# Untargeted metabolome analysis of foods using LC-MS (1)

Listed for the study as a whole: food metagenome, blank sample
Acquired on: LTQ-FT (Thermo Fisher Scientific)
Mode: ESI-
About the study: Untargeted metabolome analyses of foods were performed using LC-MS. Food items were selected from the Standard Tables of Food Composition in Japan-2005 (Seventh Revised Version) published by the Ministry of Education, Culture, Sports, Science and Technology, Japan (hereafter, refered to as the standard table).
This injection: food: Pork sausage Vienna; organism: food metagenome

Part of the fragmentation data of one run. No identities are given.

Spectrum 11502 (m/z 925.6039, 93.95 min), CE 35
380.9774: 0.033
463.4551: 1.000
686.0627: 0.064
742.2852: 0.063
782.6273: 0.024
863.2222: 0.250
866.5984: 0.049
881.4596: 0.246
896.4611: 0.084
908.7709: 0.076

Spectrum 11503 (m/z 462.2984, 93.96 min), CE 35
139.9609: 0.088
152.8638: 0.021
195.9977: 1.000
197.0478: 0.349
198.0514: 0.113
265.3187: 0.093
266.3277: 0.239
267.3319: 0.053
375.2977: 0.025
401.4344: 0.156
402.3430: 0.828
403.3201: 0.325
420.3767: 0.036
421.4316: 0.020

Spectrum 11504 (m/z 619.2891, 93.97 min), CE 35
241.0609: 0.280
259.2491: 0.081
303.3395: 1.000
315.1644: 0.462
333.1143: 0.025
439.2195: 0.417
457.4526: 0.032
600.4781: 0.024
601.6219: 0.022

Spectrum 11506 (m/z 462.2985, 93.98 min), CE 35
140.0227: 0.084
196.0080: 1.000
401.3171: 0.898
419.4985: 0.026

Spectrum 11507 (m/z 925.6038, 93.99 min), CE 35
401.1915: 0.283
462.3741: 1.000
516.4100: 0.270
645.3029: 0.233
774.1958: 0.141
828.4590: 0.067
830.1922: 0.116
848.0042: 0.411

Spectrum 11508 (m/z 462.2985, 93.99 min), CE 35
139.9950: 0.107
141.0198: 0.024
152.8322: 0.023
195.9623: 1.000
197.0093: 0.376
198.0171: 0.155
265.1827: 0.095
266.3009: 0.271
375.3811: 0.025
401.4474: 0.156
402.3275: 0.846
403.3329: 0.450
419.7270: 0.023
420.4954: 0.027
421.4729: 0.031
447.3956: 0.034

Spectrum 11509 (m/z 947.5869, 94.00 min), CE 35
401.4213: 0.027
462.4408: 1.000
886.3835: 0.020

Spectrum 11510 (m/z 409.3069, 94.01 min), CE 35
127.0315: 0.236
128.0412: 0.045
145.0917: 0.180
347.4317: 0.400
365.3412: 0.299
390.4669: 0.109
391.3657: 1.000
392.3434: 0.038

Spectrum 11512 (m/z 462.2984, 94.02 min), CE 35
139.9918: 0.051
196.0854: 1.000
265.2761: 0.252
401.4068: 0.859
419.3940: 0.043

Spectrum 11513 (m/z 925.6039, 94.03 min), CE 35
400.8710: 0.042
457.2945: 0.062
462.4633: 1.000
463.4611: 0.703
544.5760: 0.068
631.7379: 0.063
842.1812: 0.028
855.2297: 0.020
860.2515: 0.050
861.1191: 0.086
882.6862: 0.126
896.4163: 0.034
908.7146: 0.129

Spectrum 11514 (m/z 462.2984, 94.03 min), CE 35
140.0268: 0.093
152.9951: 0.023
195.9812: 1.000
196.9848: 0.345
198.0711: 0.172
265.2112: 0.104
266.2224: 0.185
267.3333: 0.073
375.3965: 0.039
401.3397: 0.120
402.3408: 0.754
403.3993: 0.446
420.3504: 0.048
421.4506: 0.026
449.3929: 0.021

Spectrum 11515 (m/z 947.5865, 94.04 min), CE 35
401.3481: 0.037
462.4377: 1.000

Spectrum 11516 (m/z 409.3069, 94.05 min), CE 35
126.9784: 0.298
128.0391: 0.054
145.0400: 0.274
390.3693: 0.193
391.4414: 1.000
392.3442: 0.042

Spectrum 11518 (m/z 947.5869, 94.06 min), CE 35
401.2932: 0.030
462.4582: 1.000

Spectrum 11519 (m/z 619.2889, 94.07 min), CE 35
223.0793: 0.056
241.0335: 0.323
285.2857: 0.025
303.2645: 1.000
315.1953: 0.335
316.2128: 0.071
333.2577: 0.021
439.2007: 0.634
440.2662: 0.123
592.5848: 0.043
602.2308: 0.028

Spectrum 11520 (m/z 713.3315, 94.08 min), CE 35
519.3870: 1.000

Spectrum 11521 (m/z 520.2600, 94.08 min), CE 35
271.2573: 0.024
358.2941: 0.028
395.1376: 0.062
396.3888: 0.045
459.3032: 0.027
462.3961: 1.000
501.4449: 0.061
503.4387: 0.045

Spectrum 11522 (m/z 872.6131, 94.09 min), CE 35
419.1149: 0.438
462.2690: 1.000
534.0825: 0.331
561.4174: 0.130
609.1616: 0.191
719.4882: 0.108
800.2868: 0.083
812.7875: 0.186
813.5559: 0.429
836.1646: 0.722
836.7728: 0.093
855.5427: 0.635

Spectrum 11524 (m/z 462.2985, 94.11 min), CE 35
140.0677: 0.046
153.0072: 0.026
195.9673: 1.000
196.9868: 0.083
401.3180: 0.688
402.4065: 0.289

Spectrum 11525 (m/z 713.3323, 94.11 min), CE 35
519.3007: 1.000

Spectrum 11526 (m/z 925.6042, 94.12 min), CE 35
425.1367: 0.150
436.2481: 0.188
443.0714: 0.589
469.4254: 0.120
517.3355: 0.380
569.6443: 0.673
606.4041: 0.388
755.3168: 0.512
781.4691: 0.508
805.3200: 0.206
866.8386: 0.340
867.6074: 0.214
868.4740: 0.588
877.7452: 0.170
880.8018: 0.398
881.8726: 1.000
891.5583: 0.565
909.0848: 0.079

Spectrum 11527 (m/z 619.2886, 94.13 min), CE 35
223.0479: 0.059
241.0758: 0.275
259.3215: 0.094
303.2694: 1.000
304.3624: 0.247
315.1582: 0.547
316.0677: 0.030
439.2638: 0.526
440.3002: 0.127

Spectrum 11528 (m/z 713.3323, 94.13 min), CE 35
519.2919: 1.000
520.3553: 0.629

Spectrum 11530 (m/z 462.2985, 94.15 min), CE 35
139.9413: 0.060
152.8640: 0.026
195.9955: 1.000
197.0943: 0.058
265.2791: 0.220
266.3286: 0.044
401.2854: 0.802
402.3241: 0.266
419.3646: 0.029

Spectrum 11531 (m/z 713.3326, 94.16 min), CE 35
519.3369: 1.000

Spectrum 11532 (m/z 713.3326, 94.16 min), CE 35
519.3117: 1.000
520.3005: 0.562

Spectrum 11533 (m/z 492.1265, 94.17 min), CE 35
267.2749: 0.040
454.1992: 0.439
455.2513: 0.179
456.2237: 1.000

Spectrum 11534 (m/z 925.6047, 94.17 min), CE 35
333.4130: 0.380
384.2697: 0.225
442.5117: 0.385
462.5060: 1.000
463.6790: 0.086
542.9741: 0.157
551.4254: 0.593
565.5406: 0.139
585.1993: 0.223
609.3117: 0.405
658.1199: 0.107
761.8242: 0.045
838.2952: 0.387
840.6501: 0.409
848.4863: 0.173
855.2997: 0.143
863.8298: 0.174
867.4477: 0.251
881.5181: 0.096
883.4391: 0.323
891.1188: 0.799

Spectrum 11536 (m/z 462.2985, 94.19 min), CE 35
140.0171: 0.062
196.0212: 1.000
197.0251: 0.060
265.2760: 0.217
401.3054: 0.769
402.3418: 0.254
419.3392: 0.024

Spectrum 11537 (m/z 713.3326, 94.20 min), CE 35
519.3141: 1.000
520.2959: 0.442

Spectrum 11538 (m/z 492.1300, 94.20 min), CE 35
267.3209: 0.057
454.2156: 0.424
455.2514: 0.164
456.2486: 1.000

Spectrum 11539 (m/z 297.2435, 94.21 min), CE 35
197.0447: 0.021
223.1924: 0.335
233.2468: 0.021
235.1870: 0.023
251.2937: 0.192
260.9950: 0.028
261.9343: 0.041
277.3055: 0.068
279.2433: 1.000

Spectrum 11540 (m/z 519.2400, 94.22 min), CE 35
173.1084: 0.052
241.2756: 0.022
247.0295: 0.279
248.2270: 0.024
256.1873: 0.060
257.1173: 0.243
271.0764: 0.224
303.2587: 0.025
357.3367: 0.359
371.3521: 0.095
383.3065: 0.322
395.3293: 1.000
396.4254: 0.034
409.3384: 0.298
465.2977: 0.024
475.4146: 0.058
477.4385: 0.113
483.1943: 0.034
487.3826: 0.024
500.4922: 0.022
501.4879: 0.227
502.4372: 0.035
503.7106: 0.050
504.3239: 0.116

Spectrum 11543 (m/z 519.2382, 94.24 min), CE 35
173.0451: 0.038
247.1656: 0.244
257.2051: 0.176
271.1767: 0.180
357.3398: 0.337
371.3647: 0.086
383.2271: 0.259
395.2195: 1.000
409.3145: 0.205
475.3771: 0.092
477.1646: 0.135
487.3128: 0.023
489.2923: 0.038
501.2964: 0.138
502.5486: 0.031
503.4429: 0.044
504.2929: 0.105

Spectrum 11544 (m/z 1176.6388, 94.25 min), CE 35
462.3309: 0.297
668.7383: 1.000
689.2587: 0.127
696.3763: 0.476
801.2728: 0.753
844.7565: 0.261
845.4229: 0.410
851.7012: 0.484
1096.4463: 0.971
1140.5637: 0.983
1158.7469: 0.477

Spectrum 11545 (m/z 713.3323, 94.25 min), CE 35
519.3765: 0.403
520.3524: 1.000
521.3762: 0.386

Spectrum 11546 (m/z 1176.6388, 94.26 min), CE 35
462.2683: 0.544
519.5670: 0.444
658.3019: 1.000
740.5613: 0.193
845.4432: 0.257
904.4388: 0.157
954.6382: 0.866
1041.9922: 0.804
1080.3247: 0.229
1118.5537: 0.478
1159.9551: 0.306

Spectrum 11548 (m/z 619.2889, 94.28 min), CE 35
223.0233: 0.030
241.0142: 0.231
259.3011: 0.090
303.3326: 1.000
315.0750: 0.371
333.1623: 0.026
439.3180: 0.440
600.0121: 0.022

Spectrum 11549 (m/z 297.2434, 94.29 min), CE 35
183.1102: 0.028
209.2294: 0.032
223.2839: 0.389
253.2871: 0.166
277.2776: 0.043
279.2235: 1.000

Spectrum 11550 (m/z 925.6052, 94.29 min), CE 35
427.4320: 0.053
462.1006: 0.697
462.7277: 1.000
464.4609: 0.145
521.1575: 0.060
606.6576: 0.074
713.4909: 0.038
813.1848: 0.069
839.1800: 0.051
847.3580: 0.529
865.5592: 0.176
887.0462: 0.102
908.9687: 0.189
